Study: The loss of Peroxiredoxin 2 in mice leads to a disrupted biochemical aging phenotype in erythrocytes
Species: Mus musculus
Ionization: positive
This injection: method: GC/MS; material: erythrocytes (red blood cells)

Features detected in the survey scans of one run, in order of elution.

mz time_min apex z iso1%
119.1 14.65 2.0e5 - -
134.1 14.65 1.0e5 - -
129.2 14.65 8.9e4 - -
176.1 14.65 6.6e4 - -
132.3 14.66 1.1e5 - -
279.9 14.66 9.2e4 - -
66.1 14.67 7.3e4 - -
71.4 14.67 6.7e4 - -
177.0 14.69 1.2e5 - -
340.1 14.70 1.2e5 - -
222.2 14.71 2.3e5 - -
357.1 14.71 1.9e5 - -
343.9 14.71 9.7e4 - -
361.9 14.71 8.7e4 - -
430.2 14.71 8.4e4 - -
462.7 14.71 7.5e4 - -
86.1 14.71 2.3e5 - -
463.5 14.71 1.9e5 - -
357.7 14.71 1.7e5 - -
357.0 14.71 1.6e5 - -
317.3 14.71 1.2e5 - -
428.6 14.71 1.1e5 - -
371.4 14.71 1.1e5 - -
448.6 14.71 1.1e5 - -
462.2 14.71 8.2e4 - -
237.3 14.71 7.6e4 - -
62.1 14.71 6.9e4 - -
232.3 14.72 3.4e5 - -
343.3 14.72 3.3e5 - -
86.2 14.72 3.1e5 - -
356.2 14.72 1.8e5 - -
351.1 14.72 1.6e5 - -
237.9 14.72 1.1e5 - -
279.5 14.72 1.1e5 - -
288.2 14.72 1.1e5 - -
295.5 14.72 8.5e4 - -
298.2 14.72 8.4e4 - -
180.2 14.72 3.4e5 - -
212.1 14.72 3.0e5 - -
429.2 14.72 2.3e5 - -
140.2 14.72 2.0e5 - -
303.4 14.72 1.6e5 - -
224.3 14.72 1.2e5 - -
316.4 14.72 1.0e5 - -
279.0 14.72 7.5e4 - -
238.3 14.72 6.6e4 - -
66.2 14.72 3.1e5 - -
170.2 14.72 3.0e5 - -
253.2 14.72 2.9e5 - -
65.1 14.72 2.8e5 - -
314.3 14.72 2.8e5 - -
235.3 14.72 2.8e5 - -
211.0 14.72 2.5e5 - -
272.4 14.72 2.4e5 - -
250.2 14.72 2.4e5 - -
363.9 14.72 2.3e5 - -
364.7 14.72 2.2e5 - -
289.3 14.72 2.2e5 - -
242.2 14.72 2.0e5 - -
303.3 14.72 2.0e5 - -
210.2 14.72 2.0e5 - -
244.3 14.72 1.9e5 - -
258.3 14.72 1.8e5 - -
339.2 14.72 1.7e5 - -
442.1 14.72 1.7e5 - -
322.4 14.72 1.6e5 - -
312.4 14.72 1.6e5 - -
87.1 14.72 1.6e5 - -
416.3 14.72 1.6e5 - -
285.4 14.72 1.5e5 - -
323.1 14.72 1.5e5 - -
271.3 14.72 1.4e5 - -
225.3 14.72 1.4e5 - -
361.2 14.72 1.4e5 - -
362.7 14.72 1.3e5 - -
252.2 14.72 1.3e5 - -
321.6 14.72 1.1e5 - -
280.3 14.72 1.1e5 - -
88.2 14.72 1.1e5 - -
304.3 14.72 1.0e5 - -
414.8 14.72 1.0e5 - -
291.3 14.72 9.8e4 - -
387.4 14.72 9.4e4 - -
415.7 14.72 9.1e4 - -
268.2 14.72 9.0e4 - -
454.5 14.72 8.8e4 - -
295.1 14.72 8.4e4 - -
318.4 14.72 8.2e4 - -
290.4 14.72 7.8e4 - -
440.4 14.72 7.8e4 - -
403.3 14.72 7.6e4 - -
426.5 14.72 7.2e4 - -
310.4 14.72 7.1e4 - -
425.5 14.72 7.0e4 - -
168.2 14.73 3.2e5 - -
342.2 14.73 2.8e5 - -
90.0 14.73 2.7e5 - -
297.4 14.73 2.7e5 - -
287.3 14.73 2.6e5 - -
267.1 14.73 2.3e5 - -
223.3 14.73 2.1e5 - -
272.8 14.73 2.1e5 - -
243.3 14.73 2.1e5 - -
239.2 14.73 2.0e5 - -
100.1 14.73 2.0e5 - -
345.5 14.73 1.8e5 1 34
323.9 14.73 1.8e5 - -
284.4 14.73 1.8e5 - -
315.3 14.73 1.7e5 - -
430.5 14.73 1.6e5 - -
60.1 14.73 1.5e5 - -
102.1 14.73 1.5e5 - -
269.2 14.73 1.5e5 - -
288.4 14.73 1.4e5 - -
429.7 14.73 1.4e5 - -
455.6 14.73 1.3e5 - -
240.2 14.73 1.2e5 - -
454.9 14.73 1.1e5 - -
349.1 14.73 1.0e5 - -
363.2 14.73 1.0e5 - -
416.6 14.73 9.1e4 - -
114.5 14.73 2.1e5 - -
64.5 14.73 9.5e4 - -
222.9 14.73 8.6e4 - -
286.8 14.73 6.9e4 - -
401.2 14.74 9.2e4 - -
399.1 14.74 7.3e4 - -
265.2 14.75 2.1e5 - -
121.3 14.76 1.4e5 - -
117.2 14.76 1.2e5 - -
301.2 14.76 1.1e5 - -
164.1 14.76 6.6e4 - -
354.8 14.76 1.2e5 - -
340.3 14.77 8.3e4 - -
121.1 14.77 1.5e5 - -
66.0 14.77 8.4e4 - -
205.0 14.78 1.2e5 - -
313.8 14.78 9.7e4 - -
339.0 14.78 9.7e4 - -
431.2 14.78 8.1e4 - -
92.6 14.78 7.9e4 - -
329.6 14.79 1.3e5 - -
69.3 14.79 9.3e4 - -
415.1 14.79 7.7e4 - -
353.1 14.80 6.8e4 - -
119.5 14.80 8.6e4 - -
176.8 14.80 7.2e4 - -
131.6 14.80 8.4e4 - -
266.2 14.81 1.1e5 - -
327.9 14.81 7.4e4 - -
129.0 14.81 2.5e5 - -
68.8 14.81 1.1e5 - -
401.1 14.82 9.4e4 - -
354.3 14.82 7.4e4 - -
151.1 14.82 7.1e4 - -
357.2 14.82 6.7e4 - -
268.1 14.82 8.7e4 - -
339.9 14.83 8.8e4 - -
77.7 14.83 7.4e4 - -
190.6 14.83 1.5e5 - -
329.1 14.83 1.1e5 - -
265.1 14.84 1.1e5 - -
96.8 14.84 9.9e4 - -
134.2 14.84 7.6e4 - -
313.0 14.84 7.5e4 - -
132.6 14.85 1.3e5 - -
176.5 14.85 7.2e4 - -
415.3 14.85 7.2e4 - -
339.5 14.85 6.8e4 - -
118.3 14.86 8.2e4 - -
145.5 14.86 7.7e4 - -
78.2 14.86 7.2e4 - -
96.3 14.87 1.9e5 - -
315.0 14.87 6.5e4 - -
204.3 14.88 1.1e5 - -
339.9 14.88 9.6e4 - -
295.2 14.88 9.5e4 - -
202.2 14.88 6.5e4 - -
265.3 14.89 1.3e5 - -
93.1 14.89 1.0e5 - -
299.1 14.90 1.2e5 - -
194.1 14.90 9.1e4 - -
431.1 14.90 7.5e4 - -
239.0 14.90 6.9e4 - -
326.1 14.92 1.2e5 - -
278.6 14.92 8.5e4 - -
210.2 14.92 1.0e5 - -
299.3 14.92 9.2e4 - -
267.3 14.92 1.8e5 - -
203.1 14.92 8.0e4 - -
67.2 14.92 7.8e4 - -
205.0 14.93 1.5e5 - -
324.8 14.93 1.4e5 - -
115.2 14.94 6.6e4 - -
430.1 14.94 1.0e5 - -
189.4 14.95 8.1e4 - -
145.9 14.95 8.0e4 - -
131.9 14.95 7.7e4 - -
178.1 14.95 6.5e4 - -
190.4 14.95 9.6e4 - -
